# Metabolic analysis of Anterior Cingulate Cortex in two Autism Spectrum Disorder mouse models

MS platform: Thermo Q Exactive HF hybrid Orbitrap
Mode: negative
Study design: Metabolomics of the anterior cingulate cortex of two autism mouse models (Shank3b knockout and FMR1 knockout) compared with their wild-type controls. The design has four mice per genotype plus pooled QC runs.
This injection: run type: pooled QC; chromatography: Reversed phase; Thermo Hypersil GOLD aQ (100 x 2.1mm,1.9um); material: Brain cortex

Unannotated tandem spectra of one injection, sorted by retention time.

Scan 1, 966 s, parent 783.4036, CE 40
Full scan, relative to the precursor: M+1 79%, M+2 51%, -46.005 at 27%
| m/z | rel. int. |
|---|---|
| 302.3079 | 100 |
| 116.9293 | 76 |
| 302.2707 | 66 |
| 765.3881 | 59 |
| 155.1639 | 44 |

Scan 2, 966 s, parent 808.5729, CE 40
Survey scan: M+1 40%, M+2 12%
| m/z | rel. int. |
|---|---|
| 255.2336 | 100 |
| 78.9593 | 37 |
| 302.2874 | 32 |
| 673.4726 | 31 |
| 125.0015 | 23 |
| 419.2571 | 22 |
| 149.1178 | 14 |

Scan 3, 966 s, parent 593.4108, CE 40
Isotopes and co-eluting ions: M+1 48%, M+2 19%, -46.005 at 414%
| m/z | rel. int. |
|---|---|
| 302.2789 | 100 |
| 547.4058 | 58 |
| 80.9610 | 38 |
| 129.8993 | 34 |
| 138.1380 | 32 |
| 149.1232 | 30 |
| 55.9959 | 30 |

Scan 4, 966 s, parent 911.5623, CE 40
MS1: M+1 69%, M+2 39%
| m/z | rel. int. |
|---|---|
| 302.2869 | 100 |
| 911.5530 | 95 |
| 851.5934 | 60 |
| 607.3699 | 42 |
| 91.9319 | 27 |
| 628.8629 | 25 |
| 170.1846 | 23 |
| 674.7614 | 23 |
| 610.3852 | 22 |

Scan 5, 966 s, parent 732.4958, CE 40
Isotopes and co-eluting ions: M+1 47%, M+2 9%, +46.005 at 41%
| m/z | rel. int. |
|---|---|
| 255.2334 | 100 |
| 78.9592 | 78 |
| 302.3038 | 41 |
| 281.2497 | 36 |
| 125.0015 | 14 |
| 152.9959 | 12 |
| 276.9886 | 12 |
| 188.9021 | 10 |
| 299.8402 | 10 |
| 52.9807 | 10 |

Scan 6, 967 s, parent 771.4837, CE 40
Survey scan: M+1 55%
| m/z | rel. int. |
|---|---|
| 78.9593 | 100 |
| 302.2911 | 67 |
| 152.9958 | 62 |
| 431.2198 | 28 |
| 254.8610 | 22 |
| 174.9124 | 22 |
| 265.7313 | 20 |
| 149.1130 | 18 |

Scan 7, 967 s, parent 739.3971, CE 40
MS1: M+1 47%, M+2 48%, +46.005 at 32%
| m/z | rel. int. |
|---|---|
| 302.3059 | 100 |
| 302.2713 | 71 |
| 726.0875 | 52 |
| 495.1629 | 51 |
| 451.1651 | 48 |
| 578.1689 | 48 |
| 247.0117 | 44 |
| 262.7559 | 42 |
| 172.9368 | 41 |

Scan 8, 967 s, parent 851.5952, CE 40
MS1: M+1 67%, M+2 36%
| m/z | rel. int. |
|---|---|
| 607.3739 | 100 |
| 851.5970 | 62 |
| 363.1481 | 25 |
| 591.3352 | 24 |
| 437.1688 | 18 |
| 302.3075 | 13 |
| 302.2682 | 12 |
| 393.2583 | 7 |
| 607.2783 | 7 |
| 173.0019 | 6 |

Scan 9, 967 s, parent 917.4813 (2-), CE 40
| m/z | rel. int. |
|---|---|
| 917.4797 | 100 |
| 290.0888 | 29 |
| 1544.8643 | 15 |
| 1545.8843 | 12 |
| 302.3073 | 9 |
| 142.0512 | 5 |
| 154.0516 | 4 |
| 126.0557 | 4 |
| 1354.5089 | 4 |
| 168.0667 | 3 |

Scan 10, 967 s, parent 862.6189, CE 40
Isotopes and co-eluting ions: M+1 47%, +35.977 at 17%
| m/z | rel. int. |
|---|---|
| 302.3086 | 100 |
| 78.9590 | 94 |
| 281.2500 | 82 |
| 302.2682 | 81 |
| 283.2643 | 69 |
| 255.2328 | 59 |
| 66.0015 | 46 |
| 441.7081 | 46 |
| 421.3045 | 44 |
| 64.0415 | 44 |

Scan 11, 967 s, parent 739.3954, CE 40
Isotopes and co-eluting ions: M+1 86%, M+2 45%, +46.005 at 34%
| m/z | rel. int. |
|---|---|
| 302.3063 | 100 |
| 302.2648 | 56 |
| 451.1621 | 54 |
| 495.1730 | 41 |
| 73.0676 | 31 |
| 151.0617 | 29 |
| 348.0761 | 26 |

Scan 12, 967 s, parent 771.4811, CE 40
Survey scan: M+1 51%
| m/z | rel. int. |
|---|---|
| 78.9593 | 100 |
| 302.2963 | 92 |
| 152.9963 | 79 |
| 431.2186 | 32 |
| 115.9207 | 29 |
| 192.9883 | 28 |
| 457.2422 | 25 |
| 116.9279 | 21 |
| 257.2036 | 19 |

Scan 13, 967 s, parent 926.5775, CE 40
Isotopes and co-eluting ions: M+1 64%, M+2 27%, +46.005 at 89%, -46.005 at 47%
| m/z | rel. int. |
|---|---|
| 302.2835 | 100 |
| 188.0882 | 34 |
| 464.4562 | 33 |
| 186.1396 | 29 |
| 65.0459 | 28 |
| 71.0044 | 26 |

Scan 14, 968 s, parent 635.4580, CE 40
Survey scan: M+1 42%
| m/z | rel. int. |
|---|---|
| 302.2947 | 100 |
| 59.0141 | 56 |
| 556.9801 | 34 |
| 561.0922 | 31 |
| 575.4370 | 31 |
| 331.9224 | 29 |
| 140.8463 | 28 |
| 415.1504 | 28 |
| 129.8963 | 27 |
| 98.1080 | 26 |

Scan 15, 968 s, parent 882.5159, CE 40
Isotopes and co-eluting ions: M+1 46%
| m/z | rel. int. |
|---|---|
| 302.2933 | 100 |
| 283.2656 | 58 |
| 124.0982 | 55 |
| 795.4865 | 51 |
| 866.0150 | 50 |
| 702.0836 | 47 |
| 797.7462 | 46 |
| 385.9050 | 45 |
| 650.2510 | 43 |
| 67.9210 | 43 |

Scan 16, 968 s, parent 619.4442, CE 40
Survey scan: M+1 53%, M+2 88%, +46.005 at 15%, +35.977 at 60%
| m/z | rel. int. |
|---|---|
| 302.3033 | 100 |
| 302.2661 | 52 |
| 619.4438 | 49 |
| 605.4219 | 44 |

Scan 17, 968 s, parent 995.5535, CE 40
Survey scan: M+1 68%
| m/z | rel. int. |
|---|---|
| 302.2720 | 100 |
| 235.9748 | 94 |
| 302.3088 | 87 |
| 234.9768 | 64 |
| 436.4452 | 56 |
| 278.8500 | 50 |
| 421.6897 | 50 |
| 439.9404 | 46 |
| 144.0625 | 44 |

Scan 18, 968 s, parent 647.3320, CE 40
| m/z | rel. int. |
|---|---|
| 255.2347 | 100 |
| 302.3001 | 90 |
| 647.3314 | 86 |
| 152.9962 | 59 |
| 78.9592 | 47 |
| 391.2242 | 42 |
| 448.5145 | 27 |
| 183.0091 | 26 |
| 340.9509 | 25 |
| 402.8794 | 25 |

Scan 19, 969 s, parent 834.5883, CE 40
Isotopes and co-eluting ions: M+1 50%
| m/z | rel. int. |
|---|---|
| 78.9593 | 100 |
| 283.2652 | 97 |
| 281.2494 | 61 |
| 152.9963 | 60 |
| 419.2574 | 58 |
| 255.2337 | 56 |
| 747.4984 | 41 |
| 699.4988 | 27 |
| 125.0013 | 18 |
| 437.2661 | 16 |

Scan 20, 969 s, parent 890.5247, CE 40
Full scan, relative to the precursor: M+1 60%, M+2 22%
| m/z | rel. int. |
|---|---|
| 115.9211 | 100 |
| 130.9445 | 45 |
| 302.3080 | 10 |
| 100.9342 | 4 |
| 63.9092 | 3 |
| 778.2248 | 3 |
| 778.0618 | 3 |

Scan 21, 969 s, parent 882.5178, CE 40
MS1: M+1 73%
| m/z | rel. int. |
|---|---|
| 302.2957 | 100 |
| 78.9591 | 57 |
| 255.2350 | 36 |
| 546.3151 | 31 |
| 152.9961 | 31 |
| 288.9279 | 29 |
| 233.0374 | 25 |

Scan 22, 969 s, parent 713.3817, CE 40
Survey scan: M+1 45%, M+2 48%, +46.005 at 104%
| m/z | rel. int. |
|---|---|
| 713.3835 | 100 |
| 302.3090 | 81 |
| 469.1558 | 42 |
| 270.1098 | 28 |

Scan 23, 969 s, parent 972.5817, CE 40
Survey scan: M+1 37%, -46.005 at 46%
| m/z | rel. int. |
|---|---|
| 302.2778 | 100 |
| 302.3112 | 92 |
| 356.7500 | 60 |
| 139.9958 | 60 |
| 142.1262 | 54 |
| 172.9466 | 51 |

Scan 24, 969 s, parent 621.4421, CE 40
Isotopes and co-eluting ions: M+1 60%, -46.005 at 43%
| m/z | rel. int. |
|---|---|
| 302.2798 | 100 |
| 302.3163 | 88 |
| 59.0141 | 84 |
| 170.1676 | 41 |

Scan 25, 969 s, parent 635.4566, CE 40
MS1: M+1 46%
| m/z | rel. int. |
|---|---|
| 59.0140 | 100 |
| 302.2782 | 84 |
| 575.4398 | 63 |
| 302.3127 | 58 |
| 87.0089 | 46 |
| 119.8951 | 42 |
| 226.7766 | 39 |
| 273.2549 | 37 |
| 121.9690 | 37 |

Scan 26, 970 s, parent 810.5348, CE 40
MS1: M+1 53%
| m/z | rel. int. |
|---|---|
| 283.2642 | 100 |
| 302.3018 | 92 |
| 78.9592 | 89 |
| 152.9962 | 68 |
| 723.4989 | 44 |
| 419.2584 | 42 |
| 302.2660 | 30 |
| 116.9290 | 26 |
| 541.0403 | 26 |
| 255.2328 | 26 |

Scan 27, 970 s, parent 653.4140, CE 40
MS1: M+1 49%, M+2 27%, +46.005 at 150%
| m/z | rel. int. |
|---|---|
| 409.1918 | 100 |
| 653.4162 | 70 |
| 302.2765 | 41 |
| 302.3178 | 23 |
| 381.1631 | 12 |
| 187.0837 | 10 |
| 210.0110 | 10 |

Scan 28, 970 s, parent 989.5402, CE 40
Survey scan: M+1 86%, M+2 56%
| m/z | rel. int. |
|---|---|
| 501.0922 | 100 |
| 302.3130 | 31 |
| 302.2706 | 28 |
| 745.3109 | 21 |
| 115.9216 | 14 |
| 218.2387 | 12 |
| 432.8817 | 11 |
| 697.6672 | 10 |
| 75.0745 | 10 |
| 179.1885 | 10 |

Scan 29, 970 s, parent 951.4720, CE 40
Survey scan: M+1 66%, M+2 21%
| m/z | rel. int. |
|---|---|
| 78.9592 | 100 |
| 302.3103 | 91 |
| 302.2725 | 90 |
| 283.2627 | 72 |
| 590.2537 | 52 |
| 309.9057 | 46 |
| 91.0886 | 40 |

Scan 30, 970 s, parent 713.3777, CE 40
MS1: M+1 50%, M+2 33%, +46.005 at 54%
| m/z | rel. int. |
|---|---|
| 713.3766 | 100 |
| 302.2806 | 82 |
| 338.4116 | 27 |
| 176.0222 | 26 |
| 66.9591 | 24 |

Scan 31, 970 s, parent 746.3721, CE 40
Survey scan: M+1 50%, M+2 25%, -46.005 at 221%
| m/z | rel. int. |
|---|---|
| 255.2336 | 100 |
| 282.2536 | 91 |
| 281.2487 | 89 |
| 256.2357 | 65 |
| 302.2881 | 52 |
| 283.2538 | 28 |
| 686.3425 | 24 |
| 78.9596 | 17 |
| 624.0742 | 15 |
| 130.8526 | 12 |

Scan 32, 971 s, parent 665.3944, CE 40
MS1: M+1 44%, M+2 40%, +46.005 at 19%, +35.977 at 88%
| m/z | rel. int. |
|---|---|
| 665.3995 | 100 |
| 302.3047 | 91 |
| 651.3781 | 86 |
| 302.2706 | 78 |
| 519.0424 | 54 |
| 421.1729 | 53 |
| 377.6805 | 52 |
| 138.9317 | 46 |

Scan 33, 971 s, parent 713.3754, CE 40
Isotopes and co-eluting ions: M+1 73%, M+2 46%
| m/z | rel. int. |
|---|---|
| 713.3774 | 100 |
| 302.2865 | 98 |
| 87.0089 | 76 |
| 469.6653 | 33 |
| 380.7181 | 30 |
| 269.0752 | 27 |

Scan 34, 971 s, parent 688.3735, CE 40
| m/z | rel. int. |
|---|---|
| 61.9885 | 100 |
| 302.2984 | 30 |
| 628.3870 | 15 |
| 558.4158 | 13 |
| 220.9557 | 11 |
| 89.0440 | 10 |

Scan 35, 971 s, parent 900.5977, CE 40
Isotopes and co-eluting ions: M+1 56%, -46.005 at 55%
| m/z | rel. int. |
|---|---|
| 141.0175 | 100 |
| 302.3118 | 42 |
| 302.2698 | 31 |
| 479.3499 | 14 |
| 338.2897 | 13 |
| 150.1229 | 11 |
| 119.8664 | 11 |

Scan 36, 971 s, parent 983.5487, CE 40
| m/z | rel. int. |
|---|---|
| 115.9210 | 100 |
| 302.2899 | 30 |
| 130.9446 | 26 |
| 739.3721 | 18 |
| 120.8781 | 15 |
| 675.8138 | 14 |
| 929.2340 | 12 |
| 490.3835 | 11 |
| 72.0524 | 11 |

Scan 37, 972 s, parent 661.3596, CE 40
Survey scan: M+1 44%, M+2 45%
| m/z | rel. int. |
|---|---|
| 302.2991 | 100 |
| 376.4318 | 26 |
| 200.9881 | 26 |
| 372.7266 | 25 |
| 100.8881 | 24 |
| 373.0276 | 22 |
| 149.1835 | 22 |
| 128.1672 | 21 |

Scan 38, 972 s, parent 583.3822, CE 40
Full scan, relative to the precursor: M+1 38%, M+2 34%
| m/z | rel. int. |
|---|---|
| 302.3029 | 100 |
| 302.2664 | 77 |
| 176.8809 | 44 |
| 347.6784 | 41 |
| 100.0870 | 40 |
| 85.8999 | 40 |

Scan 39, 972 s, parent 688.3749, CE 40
| m/z | rel. int. |
|---|---|
| 61.9885 | 100 |
| 302.2848 | 47 |
| 383.1584 | 21 |
| 207.8505 | 14 |
| 69.0404 | 14 |
| 620.8793 | 13 |
| 382.1572 | 12 |
| 99.8896 | 11 |

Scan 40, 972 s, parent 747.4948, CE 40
| m/z | rel. int. |
|---|---|
| 302.2969 | 100 |
| 283.2640 | 96 |
| 78.9591 | 61 |
| 152.9963 | 55 |
| 687.3452 | 38 |
| 419.2538 | 35 |
| 382.3201 | 27 |
| 651.5162 | 25 |
| 579.8774 | 24 |
| 142.1627 | 23 |

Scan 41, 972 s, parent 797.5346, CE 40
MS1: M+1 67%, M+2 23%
| m/z | rel. int. |
|---|---|
| 797.5281 | 100 |
| 302.2963 | 98 |
| 303.2327 | 67 |
| 78.9593 | 50 |
| 283.2653 | 36 |
| 116.9290 | 34 |
| 742.6575 | 27 |
| 745.5598 | 27 |
| 462.3989 | 27 |
| 282.2542 | 26 |

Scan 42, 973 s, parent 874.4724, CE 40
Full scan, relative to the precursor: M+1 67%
| m/z | rel. int. |
|---|---|
| 302.3026 | 100 |
| 78.9593 | 95 |
| 99.9264 | 45 |
| 247.1042 | 45 |
| 269.2217 | 42 |

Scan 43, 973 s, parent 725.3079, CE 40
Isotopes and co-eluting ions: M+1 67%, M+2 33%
| m/z | rel. int. |
|---|---|
| 302.3055 | 100 |
| 302.2643 | 50 |
| 725.3029 | 47 |
| 626.2791 | 30 |
| 584.2614 | 29 |
| 290.2612 | 29 |
| 325.8521 | 29 |
| 204.2139 | 29 |
| 717.9821 | 28 |
| 190.7944 | 27 |

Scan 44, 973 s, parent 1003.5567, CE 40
| m/z | rel. int. |
|---|---|
| 302.2992 | 100 |
| 515.1071 | 67 |
| 727.2944 | 39 |
| 362.2896 | 28 |
| 80.9159 | 21 |
| 100.8919 | 20 |

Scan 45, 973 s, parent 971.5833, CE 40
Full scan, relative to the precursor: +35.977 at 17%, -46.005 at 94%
| m/z | rel. int. |
|---|---|
| 302.3022 | 100 |
| 911.5570 | 92 |
| 727.3002 | 69 |
| 661.0168 | 54 |
| 302.2682 | 48 |

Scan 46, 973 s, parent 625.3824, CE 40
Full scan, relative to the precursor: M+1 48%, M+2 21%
| m/z | rel. int. |
|---|---|
| 381.1599 | 100 |
| 363.1499 | 34 |
| 625.3824 | 21 |
| 365.1287 | 7 |
| 210.9564 | 7 |
| 302.3017 | 4 |
| 609.3543 | 2 |

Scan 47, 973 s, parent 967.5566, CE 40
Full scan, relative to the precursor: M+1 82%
| m/z | rel. int. |
|---|---|
| 302.2927 | 100 |
| 115.9209 | 59 |
| 807.1483 | 54 |
| 741.5864 | 52 |
| 439.4822 | 47 |
| 458.3937 | 43 |
| 260.7470 | 37 |

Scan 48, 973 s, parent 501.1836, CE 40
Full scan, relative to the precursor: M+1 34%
| m/z | rel. int. |
|---|---|
| 302.3044 | 100 |
| 501.1834 | 87 |
| 193.8412 | 27 |
| 134.9543 | 19 |

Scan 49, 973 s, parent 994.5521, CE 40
| m/z | rel. int. |
|---|---|
| 302.2806 | 100 |
| 234.9760 | 55 |
| 803.5046 | 32 |
| 542.4836 | 32 |
| 127.9442 | 31 |
| 76.0331 | 30 |
| 460.2110 | 26 |

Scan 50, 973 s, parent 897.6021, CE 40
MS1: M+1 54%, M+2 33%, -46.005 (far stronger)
| m/z | rel. int. |
|---|---|
| 302.3033 | 100 |
| 202.0953 | 57 |
| 425.0229 | 51 |
| 327.1884 | 50 |
| 64.0579 | 50 |
| 195.8510 | 49 |

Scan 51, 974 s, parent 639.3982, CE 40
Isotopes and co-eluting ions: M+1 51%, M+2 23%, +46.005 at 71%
| m/z | rel. int. |
|---|---|
| 395.1753 | 100 |
| 639.3985 | 39 |
| 363.1497 | 31 |
| 379.1442 | 4 |
| 224.9719 | 4 |
| 302.3049 | 4 |
| 623.3674 | 3 |
| 381.1604 | 2 |

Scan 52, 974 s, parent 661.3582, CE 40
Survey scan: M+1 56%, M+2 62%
| m/z | rel. int. |
|---|---|
| 302.2755 | 100 |
| 363.1510 | 50 |
| 602.3022 | 47 |
| 129.8920 | 42 |
| 56.9078 | 41 |
| 198.2133 | 38 |
| 137.0625 | 37 |
| 93.0557 | 36 |

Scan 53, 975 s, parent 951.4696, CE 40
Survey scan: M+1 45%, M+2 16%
| m/z | rel. int. |
|---|---|
| 302.2916 | 100 |
| 488.4083 | 33 |
| 280.3175 | 26 |
| 142.0532 | 26 |

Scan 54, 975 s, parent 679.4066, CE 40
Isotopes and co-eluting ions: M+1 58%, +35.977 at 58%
| m/z | rel. int. |
|---|---|
| 302.2920 | 100 |
| 325.3852 | 47 |
| 652.8498 | 41 |
| 66.0658 | 41 |
| 544.9273 | 39 |
| 174.8893 | 37 |
| 154.9043 | 36 |

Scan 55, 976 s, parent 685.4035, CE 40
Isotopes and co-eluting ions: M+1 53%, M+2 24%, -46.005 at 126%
| m/z | rel. int. |
|---|---|
| 381.1604 | 100 |
| 625.3817 | 56 |
| 363.1495 | 33 |
| 441.1241 | 10 |
| 302.3157 | 9 |
| 365.1273 | 8 |
| 423.1154 | 7 |
| 302.2781 | 7 |
| 459.1346 | 6 |
| 636.1447 | 5 |

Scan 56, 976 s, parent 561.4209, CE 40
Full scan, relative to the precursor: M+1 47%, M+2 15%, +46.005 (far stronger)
| m/z | rel. int. |
|---|---|
| 561.4202 | 100 |
| 302.2766 | 16 |
| 243.2152 | 11 |
| 55.9664 | 6 |
| 101.1304 | 5 |

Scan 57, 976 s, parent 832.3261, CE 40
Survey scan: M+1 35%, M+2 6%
| m/z | rel. int. |
|---|---|
| 59.0140 | 100 |
| 281.2496 | 24 |
| 302.2931 | 11 |
| 283.2647 | 9 |
| 78.9591 | 9 |
| 772.5798 | 8 |
| 255.2330 | 7 |
| 272.2367 | 4 |
| 247.0001 | 4 |
| 152.9953 | 4 |

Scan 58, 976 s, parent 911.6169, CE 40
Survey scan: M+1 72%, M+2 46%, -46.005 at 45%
| m/z | rel. int. |
|---|---|
| 302.2879 | 100 |
| 851.5856 | 55 |
| 607.3707 | 48 |
| 363.1510 | 25 |
| 229.7529 | 23 |
| 769.0322 | 23 |
| 73.0653 | 22 |

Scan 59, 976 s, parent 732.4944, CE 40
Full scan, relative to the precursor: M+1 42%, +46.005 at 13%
| m/z | rel. int. |
|---|---|
| 255.2338 | 100 |
| 78.9593 | 95 |
| 302.3030 | 48 |
| 125.0005 | 27 |
| 369.7932 | 22 |

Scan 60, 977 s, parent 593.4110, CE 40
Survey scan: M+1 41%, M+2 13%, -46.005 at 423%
| m/z | rel. int. |
|---|---|
| 302.2837 | 100 |
| 552.2822 | 36 |
| 309.0521 | 34 |
| 549.8375 | 32 |
| 352.8092 | 29 |

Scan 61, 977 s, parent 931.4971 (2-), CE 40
| m/z | rel. int. |
|---|---|
| 931.5007 | 100 |
| 302.2882 | 39 |
| 152.9963 | 37 |
| 290.0906 | 27 |
| 695.4630 | 16 |
| 1617.8511 | 11 |
| 1198.3671 | 10 |
| 303.3110 | 10 |
| 254.8124 | 9 |
| 171.3537 | 9 |

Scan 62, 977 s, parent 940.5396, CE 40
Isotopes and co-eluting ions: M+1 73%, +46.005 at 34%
| m/z | rel. int. |
|---|---|
| 115.9210 | 100 |
| 302.2971 | 69 |
| 130.9446 | 29 |
| 400.7224 | 18 |
| 279.9142 | 15 |
| 324.3211 | 15 |
| 248.0693 | 13 |
| 324.2788 | 13 |
| 129.9030 | 13 |
| 149.1269 | 13 |

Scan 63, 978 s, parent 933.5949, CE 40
| m/z | rel. int. |
|---|---|
| 302.2980 | 100 |
| 78.9592 | 73 |
| 772.9143 | 61 |
| 612.6736 | 60 |
| 537.4861 | 56 |
| 74.0231 | 50 |
| 544.5324 | 48 |
| 393.8234 | 45 |
| 150.8603 | 42 |
| 108.1146 | 40 |

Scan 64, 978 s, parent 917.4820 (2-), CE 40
| m/z | rel. int. |
|---|---|
| 917.4814 | 100 |
| 290.0894 | 21 |
| 1544.8683 | 15 |
| 1545.8812 | 9 |
| 302.2761 | 6 |
| 126.0562 | 4 |
| 142.0511 | 4 |
| 581.1791 | 4 |
| 283.2646 | 4 |
| 154.0509 | 4 |

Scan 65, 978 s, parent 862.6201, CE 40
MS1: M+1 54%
| m/z | rel. int. |
|---|---|
| 281.2496 | 100 |
| 78.9592 | 82 |
| 727.5260 | 61 |
| 302.3048 | 57 |
| 283.2665 | 53 |
| 125.0018 | 36 |
| 447.2886 | 29 |
| 152.9971 | 18 |
| 410.0555 | 18 |
| 255.2340 | 17 |

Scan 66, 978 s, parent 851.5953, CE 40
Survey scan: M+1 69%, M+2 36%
| m/z | rel. int. |
|---|---|
| 607.3731 | 100 |
| 851.6005 | 60 |
| 363.1502 | 29 |
| 591.3391 | 23 |
| 437.1632 | 17 |
| 302.3049 | 16 |
| 302.2707 | 13 |
| 738.9594 | 9 |
| 66.9876 | 9 |
| 187.1421 | 9 |

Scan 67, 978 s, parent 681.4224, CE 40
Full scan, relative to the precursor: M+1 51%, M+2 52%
| m/z | rel. int. |
|---|---|
| 302.2792 | 100 |
| 658.0895 | 26 |
| 650.7181 | 25 |
| 241.9526 | 24 |
| 350.6581 | 23 |
| 80.9001 | 23 |

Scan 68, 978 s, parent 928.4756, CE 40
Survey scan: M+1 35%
| m/z | rel. int. |
|---|---|
| 302.3036 | 100 |
| 307.8885 | 58 |
| 302.2693 | 55 |
| 347.0473 | 53 |
| 466.7478 | 52 |
| 151.9545 | 50 |
| 279.2535 | 48 |
| 176.9740 | 48 |

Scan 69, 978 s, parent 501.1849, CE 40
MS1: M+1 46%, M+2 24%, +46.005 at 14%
| m/z | rel. int. |
|---|---|
| 501.1831 | 100 |
| 302.3044 | 98 |
| 202.0877 | 24 |

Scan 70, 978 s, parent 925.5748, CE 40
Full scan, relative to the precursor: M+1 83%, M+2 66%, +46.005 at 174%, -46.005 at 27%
| m/z | rel. int. |
|---|---|
| 302.2893 | 100 |
| 925.5703 | 87 |
| 529.7535 | 59 |
| 157.0669 | 58 |
| 182.1976 | 58 |
| 149.1226 | 57 |
| 175.1037 | 54 |
| 285.0023 | 53 |
| 73.0953 | 52 |
| 69.9581 | 46 |

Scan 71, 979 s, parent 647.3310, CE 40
| m/z | rel. int. |
|---|---|
| 647.3314 | 100 |
| 302.2804 | 68 |
| 255.2347 | 40 |
| 390.3730 | 34 |
| 391.2282 | 27 |
| 461.1270 | 20 |
| 282.9146 | 19 |
| 78.9593 | 18 |
| 142.1082 | 18 |
| 208.2439 | 18 |

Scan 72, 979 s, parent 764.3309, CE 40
| m/z | rel. int. |
|---|---|
| 302.2725 | 100 |
| 255.2350 | 89 |
| 78.9592 | 83 |
| 302.3093 | 82 |
| 328.2357 | 75 |
| 635.5340 | 55 |
| 348.8416 | 53 |
| 237.2211 | 50 |
| 732.8802 | 50 |
| 295.7517 | 47 |

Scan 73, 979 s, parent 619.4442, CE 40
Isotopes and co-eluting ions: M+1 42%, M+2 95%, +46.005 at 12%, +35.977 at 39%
| m/z | rel. int. |
|---|---|
| 302.2840 | 100 |
| 619.4370 | 89 |
| 605.4238 | 76 |
| 542.3447 | 37 |
| 179.0859 | 36 |
| 93.0709 | 32 |
| 79.1006 | 32 |
| 62.9996 | 31 |
| 75.9245 | 30 |
| 68.8980 | 30 |

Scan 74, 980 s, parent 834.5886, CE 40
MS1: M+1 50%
| m/z | rel. int. |
|---|---|
| 78.9593 | 100 |
| 283.2654 | 95 |
| 152.9963 | 60 |
| 281.2490 | 54 |
| 255.2337 | 53 |
| 419.2578 | 51 |
| 747.4990 | 39 |
| 699.4996 | 21 |
| 125.0016 | 19 |
| 302.2897 | 12 |

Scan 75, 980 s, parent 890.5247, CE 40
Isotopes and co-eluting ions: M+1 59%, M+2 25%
| m/z | rel. int. |
|---|---|
| 115.9211 | 100 |
| 130.9446 | 38 |
| 302.2980 | 19 |
| 96.9605 | 5 |
| 221.8329 | 5 |
| 672.9994 | 5 |
| 78.9589 | 5 |

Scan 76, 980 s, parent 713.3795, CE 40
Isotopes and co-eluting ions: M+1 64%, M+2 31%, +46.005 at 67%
| m/z | rel. int. |
|---|---|
| 302.2774 | 100 |
| 713.3771 | 84 |
| 194.1557 | 29 |
| 520.3754 | 28 |
| 152.9953 | 26 |

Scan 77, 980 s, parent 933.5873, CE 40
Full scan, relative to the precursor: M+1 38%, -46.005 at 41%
| m/z | rel. int. |
|---|---|
| 302.2853 | 100 |
| 80.9668 | 26 |
| 564.6466 | 24 |
| 282.8859 | 23 |
| 615.4736 | 23 |
| 218.7641 | 21 |
| 78.9595 | 21 |
| 270.2385 | 20 |

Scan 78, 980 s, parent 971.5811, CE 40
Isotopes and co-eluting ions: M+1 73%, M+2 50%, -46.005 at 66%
| m/z | rel. int. |
|---|---|
| 302.2975 | 100 |
| 911.5507 | 39 |
| 550.7622 | 27 |
| 220.9277 | 25 |
| 324.3164 | 25 |

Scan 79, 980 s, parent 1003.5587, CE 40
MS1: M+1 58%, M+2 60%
| m/z | rel. int. |
|---|---|
| 515.1081 | 100 |
| 302.3106 | 39 |
| 946.3679 | 28 |
| 80.9625 | 26 |
| 882.1623 | 25 |

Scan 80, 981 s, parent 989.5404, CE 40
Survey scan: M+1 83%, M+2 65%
| m/z | rel. int. |
|---|---|
| 501.0934 | 100 |
| 302.2892 | 36 |
| 745.3140 | 31 |
| 727.3067 | 24 |

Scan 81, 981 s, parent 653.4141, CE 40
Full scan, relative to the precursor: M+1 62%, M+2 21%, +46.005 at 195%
| m/z | rel. int. |
|---|---|
| 409.1918 | 100 |
| 302.2957 | 50 |
| 653.4087 | 43 |
| 101.1326 | 20 |
| 500.1498 | 19 |
| 525.6974 | 19 |
| 199.8880 | 18 |
| 332.9243 | 18 |
| 627.4760 | 16 |
| 57.0141 | 14 |

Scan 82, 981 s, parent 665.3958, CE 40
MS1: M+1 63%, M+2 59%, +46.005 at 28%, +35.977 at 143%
| m/z | rel. int. |
|---|---|
| 302.2797 | 100 |
| 172.9335 | 40 |
| 110.9735 | 34 |
| 573.5258 | 34 |
| 421.1624 | 34 |

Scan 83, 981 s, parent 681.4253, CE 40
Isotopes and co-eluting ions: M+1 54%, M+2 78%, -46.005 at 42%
| m/z | rel. int. |
|---|---|
| 302.3044 | 100 |
| 472.5827 | 60 |
| 563.0262 | 56 |
| 158.7934 | 50 |
| 50.6810 | 49 |
| 165.0204 | 48 |
| 73.6656 | 46 |
| 136.2734 | 45 |

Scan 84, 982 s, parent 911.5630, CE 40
| m/z | rel. int. |
|---|---|
| 302.2976 | 100 |
| 911.5530 | 78 |
| 851.5960 | 56 |
| 607.3667 | 41 |
| 205.1438 | 27 |
| 167.9047 | 27 |
| 259.7876 | 26 |

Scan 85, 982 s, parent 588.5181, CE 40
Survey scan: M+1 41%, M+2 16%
| m/z | rel. int. |
|---|---|
| 588.5185 | 100 |
| 302.3091 | 32 |
| 302.2682 | 28 |
| 61.0102 | 23 |
| 302.7713 | 20 |
| 409.2739 | 19 |
| 83.9034 | 17 |
| 120.8673 | 15 |
| 110.0657 | 15 |

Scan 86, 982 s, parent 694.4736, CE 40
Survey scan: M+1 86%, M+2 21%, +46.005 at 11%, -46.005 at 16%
| m/z | rel. int. |
|---|---|
| 302.2799 | 100 |
| 115.9213 | 67 |
| 302.3168 | 50 |
| 130.9445 | 44 |
| 100.8910 | 32 |
| 356.3229 | 31 |
| 69.0487 | 29 |
| 313.7225 | 29 |

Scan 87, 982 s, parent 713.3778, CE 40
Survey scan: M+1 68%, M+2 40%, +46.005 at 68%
| m/z | rel. int. |
|---|---|
| 713.3782 | 100 |
| 302.2870 | 96 |
| 519.0245 | 33 |
| 226.1071 | 30 |
| 179.8031 | 29 |
| 418.0997 | 29 |
| 213.0632 | 27 |

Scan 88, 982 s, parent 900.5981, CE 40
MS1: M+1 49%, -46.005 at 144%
| m/z | rel. int. |
|---|---|
| 302.2764 | 100 |
| 141.0170 | 89 |
| 78.9591 | 42 |
| 271.3028 | 36 |
| 89.0283 | 35 |
| 502.8698 | 31 |
| 418.4308 | 30 |
| 439.3047 | 29 |

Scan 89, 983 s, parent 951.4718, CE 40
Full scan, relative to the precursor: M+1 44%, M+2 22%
| m/z | rel. int. |
|---|---|
| 302.3097 | 100 |
| 78.9589 | 36 |
| 330.8657 | 36 |
| 666.0402 | 33 |
| 351.3784 | 32 |

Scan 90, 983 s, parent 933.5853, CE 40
| m/z | rel. int. |
|---|---|
| 302.3022 | 100 |
| 113.0367 | 40 |
| 441.5213 | 36 |
| 486.9417 | 35 |
| 170.9997 | 34 |

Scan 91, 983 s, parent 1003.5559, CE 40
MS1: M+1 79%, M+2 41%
| m/z | rel. int. |
|---|---|
| 515.1077 | 100 |
| 302.3034 | 80 |
| 92.0565 | 37 |
| 81.8849 | 32 |

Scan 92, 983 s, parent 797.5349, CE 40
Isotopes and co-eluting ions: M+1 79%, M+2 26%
| m/z | rel. int. |
|---|---|
| 303.2336 | 100 |
| 797.5266 | 99 |
| 302.2825 | 88 |
| 78.9596 | 82 |
| 302.3173 | 47 |
| 209.8305 | 42 |
| 748.9164 | 38 |
| 288.2519 | 37 |

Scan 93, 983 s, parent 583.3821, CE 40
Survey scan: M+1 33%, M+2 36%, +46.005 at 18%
| m/z | rel. int. |
|---|---|
| 302.2970 | 100 |
| 244.9937 | 27 |
| 100.9635 | 24 |
| 448.3899 | 24 |

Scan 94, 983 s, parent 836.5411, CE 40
| m/z | rel. int. |
|---|---|
| 78.9594 | 100 |
| 283.2641 | 51 |
| 152.9961 | 49 |
| 302.2776 | 37 |
| 749.5010 | 33 |
| 255.2341 | 25 |
| 419.2603 | 20 |
| 284.2677 | 20 |
| 302.3200 | 20 |
| 420.2633 | 16 |

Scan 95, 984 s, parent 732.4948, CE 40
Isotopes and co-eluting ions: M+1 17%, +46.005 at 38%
| m/z | rel. int. |
|---|---|
| 255.2350 | 100 |
| 78.9591 | 61 |
| 302.2790 | 37 |
| 675.3045 | 26 |
| 542.2931 | 23 |
| 668.0378 | 21 |
| 623.5776 | 21 |
| 234.9742 | 20 |

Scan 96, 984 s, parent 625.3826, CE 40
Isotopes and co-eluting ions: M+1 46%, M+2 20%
| m/z | rel. int. |
|---|---|
| 381.1601 | 100 |
| 363.1498 | 34 |
| 625.3821 | 24 |
| 61.9885 | 10 |
| 210.9560 | 8 |
| 365.1273 | 8 |
| 302.2818 | 3 |
| 381.1028 | 2 |

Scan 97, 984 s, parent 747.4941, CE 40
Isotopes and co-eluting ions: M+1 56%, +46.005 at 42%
| m/z | rel. int. |
|---|---|
| 283.2653 | 100 |
| 302.3038 | 77 |
| 78.9593 | 68 |
| 152.9960 | 56 |
| 419.2577 | 34 |
| 687.3381 | 30 |
| 348.9702 | 21 |
| 366.8111 | 20 |
| 300.6728 | 20 |
| 509.6819 | 19 |

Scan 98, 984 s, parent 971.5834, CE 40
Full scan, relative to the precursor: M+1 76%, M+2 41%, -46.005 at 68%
| m/z | rel. int. |
|---|---|
| 302.2937 | 100 |
| 911.5641 | 27 |
| 865.4662 | 26 |
| 588.3769 | 23 |
| 579.5747 | 22 |
| 387.6900 | 22 |
| 158.1472 | 21 |
| 313.2508 | 20 |
| 69.9555 | 18 |

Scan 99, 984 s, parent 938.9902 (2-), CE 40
| m/z | rel. int. |
|---|---|
| 302.2982 | 100 |
| 938.9802 | 66 |
| 638.5244 | 28 |
| 1872.6752 | 26 |
| 393.6403 | 25 |
| 380.0009 | 21 |
| 202.8077 | 20 |

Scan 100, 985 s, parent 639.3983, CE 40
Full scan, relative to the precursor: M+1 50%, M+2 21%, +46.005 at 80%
| m/z | rel. int. |
|---|---|
| 395.1753 | 100 |
| 363.1498 | 34 |
| 639.4000 | 30 |
| 379.1460 | 5 |
| 224.9729 | 4 |
| 302.3097 | 3 |
| 381.1600 | 3 |
| 623.3603 | 2 |
| 194.9625 | 2 |
